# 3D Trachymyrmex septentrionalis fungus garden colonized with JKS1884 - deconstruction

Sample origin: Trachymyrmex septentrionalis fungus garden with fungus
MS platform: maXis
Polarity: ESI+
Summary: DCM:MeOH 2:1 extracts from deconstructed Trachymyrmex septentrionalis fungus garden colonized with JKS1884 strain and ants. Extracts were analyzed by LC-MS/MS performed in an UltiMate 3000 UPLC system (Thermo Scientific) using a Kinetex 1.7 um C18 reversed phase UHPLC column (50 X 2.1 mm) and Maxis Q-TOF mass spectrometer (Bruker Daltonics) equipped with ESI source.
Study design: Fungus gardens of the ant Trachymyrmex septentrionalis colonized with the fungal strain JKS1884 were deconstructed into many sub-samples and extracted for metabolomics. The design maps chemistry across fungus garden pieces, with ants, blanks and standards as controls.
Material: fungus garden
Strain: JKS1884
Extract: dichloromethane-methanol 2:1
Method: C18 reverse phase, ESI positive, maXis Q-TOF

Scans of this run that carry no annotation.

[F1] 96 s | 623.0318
strong (>30%): 477.9893 540.0063 558.0179 623.0317
medium (5-30%): 289.9433 331.9529 351.9585 393.9696 413.9771 415.9720 455.9863 457.9833 475.9938 541.0098

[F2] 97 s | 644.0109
strong (>30%): 602.0254 644.0148
medium (5-30%): 170.9621 242.9224 292.9212 455.9792 457.9814 477.9971 518.0040 540.0172 562.0253 582.0146 603.0222 619.9649

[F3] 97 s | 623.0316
strong (>30%): 477.9890 540.0065 558.0170 623.0320
medium (5-30%): 289.9434 331.9537 351.9592 393.9703 413.9769 415.9720 455.9873 457.9824 475.9938 541.0108

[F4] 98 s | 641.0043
strong (>30%): 602.0236
medium (5-30%): 562.0168 582.0178 603.0227 622.0228 641.0051
weak (<5%): 186.9627 229.9552 250.0257 496.9772 540.0035 604.0504 615.9749 637.9713

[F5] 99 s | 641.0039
strong (>30%): 602.0200
medium (5-30%): 518.0115 540.0116 582.0161 601.9630 603.0229 641.0104
weak (<5%): 370.9508 373.0543 538.0215 560.0634 562.0155 622.0396

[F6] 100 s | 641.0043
strong (>30%): 602.0265
medium (5-30%): 517.9992 540.0347 582.0068 583.0010 603.0087 641.0078
weak (<5%): 229.9521 266.8826 396.8059 520.0033 537.9995 562.0009 585.7144

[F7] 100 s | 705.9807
strong (>30%): 644.0068 705.9791
medium (5-30%): 155.0104 455.9641 582.0172 602.0225 603.0224 643.9459 644.9979 665.9754 677.9976 685.9578
weak (<5%): 622.0402 688.9789

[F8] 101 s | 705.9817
strong (>30%): 602.0282 644.0112 705.9852
medium (5-30%): 319.0612 413.2970 419.0748 567.9649 582.0081 601.9748 622.0150 645.0236 685.9734 703.9850
weak (<5%): 646.0070

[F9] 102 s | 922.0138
strong (>30%): 922.0139
medium (5-30%): 237.0636 301.0939 301.1474 305.1379 319.1962 523.1245 588.0238 622.0345 644.0096 685.2104

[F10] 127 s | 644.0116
strong (>30%): 602.0220 644.0124
medium (5-30%): 145.9972 329.8691 393.9867 435.9914 455.9839 518.0296 562.0113 563.0036 582.0233 603.0356 619.9573 637.9730

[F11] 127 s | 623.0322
strong (>30%): 477.9883 540.0068 558.0166 623.0330
medium (5-30%): 289.9431 331.9543 351.9605 393.9694 413.9757 415.9735 455.9879 475.9932 478.9873 541.0068

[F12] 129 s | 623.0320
strong (>30%): 477.9883 540.0061 558.0172 623.0319
medium (5-30%): 289.9433 331.9541 351.9570 393.9698 413.9770 415.9725 455.9874 457.9836 475.9929 541.0075

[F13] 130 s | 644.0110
strong (>30%): 602.0181 644.0129
medium (5-30%): 258.0248 329.9541 393.9874 432.9859 518.0067 538.0027 540.0162 561.9921 563.0154 582.0271 603.0326 639.9648

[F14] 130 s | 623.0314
strong (>30%): 477.9886 540.0062 623.0322
medium (5-30%): 289.9415 331.9526 351.9607 393.9697 413.9763 415.9710 455.9865 457.9816 475.9931 541.0095 558.0167

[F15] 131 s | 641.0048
strong (>30%): 602.0229
medium (5-30%): 582.0104 601.9382 603.0356 622.0315 641.0010
weak (<5%): 311.9487 378.1322 436.8575 455.9893 518.0159 540.0119 562.0004 606.3455

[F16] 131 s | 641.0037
strong (>30%): 602.0237
medium (5-30%): 518.0106 540.0128 582.0224 603.0223 641.0037
weak (<5%): 310.9367 394.9648 414.9557 520.0085 602.9766 604.0219 619.9501 631.0159

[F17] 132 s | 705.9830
strong (>30%): 602.0247 644.0135 705.9830
medium (5-30%): 340.8281 477.9970 518.0070 537.2746 582.0040 603.0343 619.9982 622.0166 637.9831 645.0080 685.9802

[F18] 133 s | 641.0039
strong (>30%): 602.0235
medium (5-30%): 540.0099 582.0319 603.0252 637.9808 641.0015
weak (<5%): 242.9085 343.0578 350.9575 392.1442 403.1798 518.0142 541.9948 581.9986

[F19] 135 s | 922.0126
strong (>30%): 301.0742 922.0136
medium (5-30%): 256.8976 302.0828 307.1505 337.2086 442.8413 644.0201 678.0073 680.0320 789.9857

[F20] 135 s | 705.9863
strong (>30%): 602.0245 644.0135 705.9832
medium (5-30%): 517.2670 582.0232 645.0237 646.0346
weak (<5%): 307.0743 461.1021 558.0211 562.0383 601.8859 687.9894

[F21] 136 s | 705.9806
strong (>30%): 602.0424 644.0102 705.9844
medium (5-30%): 248.9855 332.1626 574.9969 582.0216 640.9681 645.0461 665.9691
weak (<5%): 301.0642 374.0296 622.0587 657.9754

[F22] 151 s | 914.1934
strong (>30%): 293.1711
medium (5-30%): 291.1536 294.1748 295.1762 301.0764 557.6547 622.0337 644.0109
weak (<5%): 331.2115 335.1888 604.8056 645.0133 815.2114 817.5743

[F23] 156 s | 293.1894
strong (>30%): 145.0500 202.1071
medium (5-30%): 102.0934 123.1193 128.1090 193.1439 203.1118
weak (<5%): 99.0485 109.1001 156.0991 194.1396 195.0657 200.0966 285.1920

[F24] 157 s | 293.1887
strong (>30%): 145.0501 202.1071
medium (5-30%): 102.0926 123.1162 124.1290 291.1591
weak (<5%): 127.0397 162.0184 171.1022 197.0143 205.0017 213.0878 228.1201 284.1809

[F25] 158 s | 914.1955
strong (>30%): 293.1735
medium (5-30%): 294.1741 644.0084
weak (<5%): 222.8965 257.0439 277.1754 291.1129 291.1550 291.1748 295.1103 295.1876 622.0260 643.9456 698.0388

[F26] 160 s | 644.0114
strong (>30%): 602.0238 644.0056
medium (5-30%): 271.9641 310.9992 455.9849 476.9805 477.9920 518.0034 561.9972 582.0273 583.0336 603.0046 619.9623
weak (<5%): 351.9656

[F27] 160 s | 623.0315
strong (>30%): 477.9890 540.0060 558.0162 623.0319
medium (5-30%): 331.9528 351.9607 393.9711 413.9774 415.9729 455.9878 457.9828 475.9935 541.0097
weak (<5%): 289.9437

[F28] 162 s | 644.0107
strong (>30%): 602.0258 644.0117
medium (5-30%): 244.9295 393.9681 435.9820 455.9759 478.0023 518.0096 562.0129 582.0178 603.0223 617.9756 637.9634 639.9781

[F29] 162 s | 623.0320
strong (>30%): 477.9891 540.0065 558.0155 623.0330
medium (5-30%): 289.9442 331.9532 351.9597 393.9693 413.9772 415.9720 455.9867 457.9829 475.9931 541.0084

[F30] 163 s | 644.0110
strong (>30%): 602.0251 644.0111
medium (5-30%): 125.9921 331.9488 393.9706 435.9810 499.9955 518.0148 540.0107 541.9958 561.9880 582.0208 603.0153 639.9764

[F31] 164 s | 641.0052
strong (>30%): 602.0205
medium (5-30%): 540.0154 582.0106 603.0316 622.0232 640.9990
weak (<5%): 213.1293 310.9873 361.1925 456.9793 561.9948 563.0495 601.9493 638.4399

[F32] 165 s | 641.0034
strong (>30%): 602.0238
medium (5-30%): 321.0035 455.9917 518.0002 562.0102 582.0273 603.0304 637.9957 641.0128
weak (<5%): 125.9932 181.0868 337.2036 540.0113 604.0182

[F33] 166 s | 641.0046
strong (>30%): 602.0243
medium (5-30%): 184.9660 310.9880 352.0189 455.9844 477.9904 539.9971 582.0054 582.0396 603.0397 604.0140 622.0195 641.0046
weak (<5%): 439.1361

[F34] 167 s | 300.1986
strong (>30%): 123.1183 145.0527 159.0656 202.1099 216.1225 245.1510
medium (5-30%): 99.0482 116.1086 143.0940 227.1376 246.1537 258.2487 284.1856 298.3521

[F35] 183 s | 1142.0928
strong (>30%): 521.0628
medium (5-30%): 522.0677 523.0690 524.0634
weak (<5%): 138.0589 149.0299 291.0569 313.0981 319.2160 430.1332 522.1161 644.0170 649.5154 756.0108

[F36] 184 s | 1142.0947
strong (>30%): 521.0651
medium (5-30%): 521.0232 522.0661 523.0614
weak (<5%): 158.0208 205.0157 353.0065 455.1056 455.1372 622.0406 624.9664 645.0303 767.0531 1009.0123

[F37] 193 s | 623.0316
strong (>30%): 477.9890 540.0053 558.0171 623.0321
medium (5-30%): 331.9536 351.9610 373.9622 393.9697 413.9759 415.9710 455.9869 457.9820 475.9925 541.0078

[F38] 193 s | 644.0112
strong (>30%): 602.0237 644.0102
medium (5-30%): 222.1728 259.0723 267.1212 383.0743 455.9836 517.9989 520.0237 521.9927 562.0195 582.0437 603.0251 620.9792

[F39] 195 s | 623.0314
strong (>30%): 477.9882 540.0054 558.0148 623.0319
medium (5-30%): 289.9428 331.9532 351.9591 393.9691 413.9771 415.9706 455.9868 457.9818 475.9925 541.0086

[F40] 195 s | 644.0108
strong (>30%): 602.0227 644.0126
medium (5-30%): 283.0175 351.9568 371.9549 455.9890 540.0030 561.9993 582.0209 603.0199 604.0403 619.9590 638.3329 639.9818

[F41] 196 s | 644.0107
strong (>30%): 602.0211 644.0126
medium (5-30%): 185.0961 331.9577 517.9969 519.9960 540.0201 562.0238 582.0195 583.0205 603.0230 604.0373 622.0315 641.3326

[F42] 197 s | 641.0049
strong (>30%): 602.0251 603.0287
medium (5-30%): 245.0913 327.9832 522.0058 630.9968
weak (<5%): 190.0696 207.0640 213.1270 317.1660 433.9894 582.0140 601.9531 622.0438

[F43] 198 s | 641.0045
strong (>30%): 602.0261
medium (5-30%): 97.9975 282.1547 303.0128 355.1204 358.2253 371.0962 482.5377 517.9977 538.0104 562.0040 582.0005 603.0187 640.9988

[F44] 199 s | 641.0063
strong (>30%): 602.0208
medium (5-30%): 125.9933 309.0033 391.9797 419.2585 518.0024 582.0101 603.0271 641.0151
weak (<5%): 183.0179 389.9626 562.0330 583.0169 599.9556

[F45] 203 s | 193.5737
strong (>30%): 135.0473 174.0669
medium (5-30%): 107.0427 118.9628 130.9572 133.0639 136.0506 154.0328 157.1258 164.0546 167.0226 182.0660 188.9372 191.0740

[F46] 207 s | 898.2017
strong (>30%): 277.1770
medium (5-30%): 278.1791 644.0170
weak (<5%): 260.1682 279.1874 332.2203 354.8486 406.1140 478.3709 645.0059 716.7751 723.1802 770.3766

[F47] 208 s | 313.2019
strong (>30%): 100.1138 146.1180
medium (5-30%): 96.0842 147.1193 172.0385 173.1351 178.1588 198.0938 226.0875 228.1434 254.1150 280.1675 291.1117 309.1245

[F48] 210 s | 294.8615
strong (>30%): 202.1089 216.1252 293.1275
medium (5-30%): 115.0460 123.1175 145.0500 217.0707 217.1401 236.0520 245.1509 250.0167 254.9132 284.1859 293.1692

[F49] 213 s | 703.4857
strong (>30%): 114.1293 402.2785 644.0127 703.4827
medium (5-30%): 175.1219 185.1050 251.0757 261.1945 289.1883 302.2216 403.2751 529.3757 602.0185 622.0201

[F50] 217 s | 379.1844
strong (>30%): 220.0972
medium (5-30%): 109.0916 166.0518 178.0478 204.0630 221.0991 222.0754 234.1111 250.0659 313.2029 331.2204
weak (<5%): 287.9575 318.1792 377.1884

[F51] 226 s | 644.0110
strong (>30%): 602.0248 644.0140
medium (5-30%): 221.0799 289.9369 310.9852 456.0042 538.0159 562.0153 582.0244 603.0106 622.0473 637.9871 639.9626 642.0858

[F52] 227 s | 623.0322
strong (>30%): 477.9877 540.0060 558.0164 623.0313
medium (5-30%): 289.9422 331.9525 351.9594 393.9699 413.9761 415.9712 455.9869 457.9841 475.9933 541.0073

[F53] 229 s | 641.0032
strong (>30%): 602.0248
medium (5-30%): 116.0712 407.1512 451.5055 455.9831 510.0302 519.0292 538.0251 550.2300 582.0208 603.0321 605.0253 639.3292 640.9977

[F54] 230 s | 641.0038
strong (>30%): 602.0206
medium (5-30%): 281.1622 508.1768 539.9886 582.0242 603.0309 604.0227 608.2896 622.0276 631.0028 641.0013
weak (<5%): 183.1065 230.2277 418.1810

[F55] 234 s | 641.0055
strong (>30%): 602.0193
medium (5-30%): 115.0097 313.0962 315.1091 477.1393 582.0311 603.0288 622.0292 639.1432
weak (<5%): 125.9819 389.1989 505.2438 518.0026 537.2433

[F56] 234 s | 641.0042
strong (>30%): 602.0233
medium (5-30%): 186.0177 226.9603 477.9879 519.9939 525.9501 540.0114 582.0114 603.0338 637.9766 641.0064
weak (<5%): 223.0924 229.0736 455.9744

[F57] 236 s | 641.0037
strong (>30%): 602.0232
medium (5-30%): 156.0762 455.9834 542.0148 582.0128 603.0278 604.0264 641.0073
weak (<5%): 126.0907 214.1216 365.1866 538.0095 540.0051 602.9410

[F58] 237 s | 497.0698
strong (>30%): 231.0145 267.0617
medium (5-30%): 120.0853 153.0397 163.0536 178.0617 180.0291 192.0757 202.1053 216.1242 232.0164 233.0099 268.0695 271.1922

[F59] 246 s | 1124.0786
strong (>30%): 503.0541
medium (5-30%): 504.0562 505.0534
weak (<5%): 205.0216 273.0466 409.0998 411.1045 437.0955 506.0565 521.0548 644.0259

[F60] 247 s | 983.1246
strong (>30%): 503.0536
medium (5-30%): 146.0616 206.1225 264.9453 273.0445 279.1090 279.2021 312.0485 358.2414 361.1148 437.0905 504.0518 505.0525 644.0175
